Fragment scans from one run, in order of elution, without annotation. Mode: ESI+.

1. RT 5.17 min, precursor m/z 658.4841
strong | 175.132 117.091
medium | 115.074 233.169 309.224 538.011 433.665 291.217 641.001 626.525 213.921 234.174 209.977 219.129

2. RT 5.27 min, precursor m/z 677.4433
strong | 677.443
medium | 553.241 494.769 645.815 600.178 654.511 175.131 482.553 136.074 583.011 623.015 674.509 161.002 533.915

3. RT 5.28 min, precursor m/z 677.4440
strong | 677.447
medium | 365.133 642.972 404.836 516.319 548.484 563.883 672.789 184.069 442.993 615.042 201.010 504.788 298.991

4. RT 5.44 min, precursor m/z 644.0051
strong | 641.020 380.731 501.142 111.116 316.905 619.130 173.042 479.810 552.565 633.528 137.007 173.002 243.128 470.302

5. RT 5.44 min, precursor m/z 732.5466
strong | 732.554 666.108 406.016 184.075 338.165 168.108 338.992 534.854
medium | 432.060 279.032 684.066 407.299 524.308 348.075

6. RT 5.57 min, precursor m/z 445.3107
strong | 445.309
medium | 387.084 443.337 315.232 420.999 407.026 419.175 115.964 147.040 221.169 268.918 365.079 413.843 379.313

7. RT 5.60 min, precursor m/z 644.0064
strong | 644.011
medium | 250.942 341.236 533.005 564.944 577.508 584.732 594.506 610.134 582.056 347.794 341.207 591.766 274.068

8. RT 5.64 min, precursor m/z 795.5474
strong | 795.550
medium | 538.494 773.000 549.670 731.018 184.071 663.040 130.073 683.320 84.046 217.041 791.562 195.019 684.364

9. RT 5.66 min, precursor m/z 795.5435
strong | 795.547
medium | 184.071 691.990
weak | 438.686 267.807 358.859 709.423 265.048 719.360 528.183 753.028 348.212 736.685 252.152

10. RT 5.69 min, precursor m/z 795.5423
strong | 795.545
medium | 184.073
weak | 719.493 539.978 746.495 503.210 429.284 656.896 747.990 764.001 373.006 698.735 474.699 364.720

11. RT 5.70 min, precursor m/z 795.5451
strong | 795.545
medium | 184.074
weak | 338.098 607.207 675.953 200.948 282.270 428.693 447.284 460.429 502.518 482.344 759.553 130.085

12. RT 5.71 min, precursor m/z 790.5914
strong | 184.073 788.617
medium | 790.598 168.045 422.974 125.001 185.075 177.144 679.835 776.353 360.146 647.054 771.011 429.706

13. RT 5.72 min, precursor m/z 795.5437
strong | 795.545
medium | 184.073 733.158
weak | 763.475 714.561 427.341 734.231 540.011 423.232 753.224 290.009 99.024 125.001 382.784

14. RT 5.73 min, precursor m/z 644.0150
strong | 644.007
medium | 120.083 552.970 401.495 598.046 214.878 317.198 568.475 572.716 149.947 487.590 642.487 403.203 549.506

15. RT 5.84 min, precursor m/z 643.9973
strong | 601.037 612.525 399.966 285.061 317.060 448.771 569.640 585.995 147.115 248.064 530.539 577.989 641.501 120.039

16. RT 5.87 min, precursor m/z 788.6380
strong | 184.073
medium | 86.097 185.073 125.001 518.594
weak | 524.536 613.817 620.873 181.064 279.241 598.531 562.779 786.377 420.823

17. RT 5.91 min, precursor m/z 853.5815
strong | 853.589
medium | 428.165 339.154 475.860 850.644 378.240 394.751 472.122 488.575 266.129 409.773 635.700 448.993 850.690

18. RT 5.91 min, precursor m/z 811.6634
strong | 184.071
medium | 173.836 223.096 186.075 521.484 237.013 185.042 185.082 312.887 506.419 807.016 245.934 505.884 790.053

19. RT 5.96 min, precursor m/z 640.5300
strong | 399.253
medium | 400.259 299.169 199.081 242.279 401.184 407.171 142.188 610.501 200.073 315.904 123.108 552.787 335.266

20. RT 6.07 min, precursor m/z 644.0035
strong | 644.010
medium | 317.061 599.257 313.153 610.106 563.901 281.041 399.249 541.094 221.959 261.001 391.099 417.133 580.512

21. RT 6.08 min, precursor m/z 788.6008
strong | 184.072
weak | 125.000 707.129 476.783 430.733 702.235 104.107 151.014 168.021 255.024 723.554 713.854 185.083 241.100

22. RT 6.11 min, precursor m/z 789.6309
strong | 184.073
medium | 789.628 124.999 786.655 184.040
weak | 86.096 185.070 186.074 785.660 787.656 296.176 396.215 481.730 431.220

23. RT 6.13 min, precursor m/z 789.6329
strong | 184.074
medium | 789.625
weak | 185.076 786.649 787.680 438.344 290.901 86.103 183.997 508.891 136.919 558.009 738.823 181.098

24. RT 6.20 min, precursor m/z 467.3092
strong | 467.311
medium | 294.314 294.877 190.963 146.106 445.334 366.117 208.943 296.302 412.669 292.060 338.101 216.064 435.518

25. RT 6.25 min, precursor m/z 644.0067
strong | 644.009
medium | 402.241 601.010 641.435 627.130 223.066 398.020 552.146 478.943 400.258 187.073 453.169 419.180 548.447

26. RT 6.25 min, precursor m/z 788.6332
strong | 184.074
weak | 785.659 124.999 786.657 87.105 164.009 785.574 661.432 167.980 355.231 393.035 428.257 541.642 635.109

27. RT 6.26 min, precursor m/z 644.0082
strong | 644.015
medium | 474.174 604.261 243.027 561.838 334.099 603.804 226.000 640.410 111.123 118.002 242.966 599.154 227.939

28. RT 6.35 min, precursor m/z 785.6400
strong | 184.072
weak | 185.073 635.568 390.286 423.366 323.692 197.021 376.238 479.768 149.999 747.019 148.004 451.033 638.055

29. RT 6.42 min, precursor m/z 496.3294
strong | 496.330
medium | 493.325 313.275 494.357 353.296 441.500 111.115 422.788 133.082 248.163 337.181 476.319 324.907 337.259

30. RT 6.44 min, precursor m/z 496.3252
strong | 496.332
medium | 372.213 313.276 493.824 186.123 494.365 214.913 357.229 177.112 448.040 464.233 494.317 80.946 198.047

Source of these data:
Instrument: impact
This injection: method: C18 reverse phase, ESI positive, Maxis Impact HD; run type: blank
Study: Malawi Legume Study
